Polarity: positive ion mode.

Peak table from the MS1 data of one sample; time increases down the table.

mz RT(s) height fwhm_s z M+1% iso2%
167.138 460 1.3e1 4 - - -
113.094 460 1.3e1 3 - - -
275.080 460 1.2e1 4 - - -
107.088 460 1.1e1 6 - - -
141.088 460 1.0e1 5 - - -
505.212 461 1.6e1 4 - - -
119.086 461 3.8e1 6 - - -
137.134 461 3.2e1 7 - - -
227.127 461 1.7e1 5 - - -
467.278 461 1.0e1 3 - - -
485.238 462 6.5e1 7 - - -
750.305 462 1.8e1 6 - - -
135.115 463 2.9e1 3 - - -
272.081 463 1.6e1 4 - - -
111.520 463 1.3e1 9 - - -
484.235 464 3.0e1 4 - - -
270.083 464 2.0e1 4 - - -
115.963 465 1.5e1 7 - - -
121.103 465 1.9e1 5 - - -
149.032 466 1.3e1 3 - - -
186.955 468 5.0e1 6 - - -
154.988 468 1.8e1 5 - - -
100.511 468 1.7e1 5 - - -
112.957 468 1.6e1 5 - - -
139.985 470 1.7e1 10 - - -
145.930 470 1.9e1 5 - - -
157.999 471 1.3e1 8 - - -
241.887 472 1.7e1 4 - - -
111.516 472 1.4e1 10 - - -
112.960 472 1.6e1 3 - - -
117.957 473 1.2e1 3 - - -
602.350 473 2.0e1 7 - - -
607.299 474 7.0e1 2 - - -
186.958 474 6.0e1 15 - - -
283.243 474 3.1e1 3 - - -
171.993 474 1.4e1 4 - - -
531.284 475 5.4e1 7 - - -
639.232 475 4.6e1 11 - - -
679.238 475 1.7e1 9 - - -
547.286 475 2.7e1 8 - - -
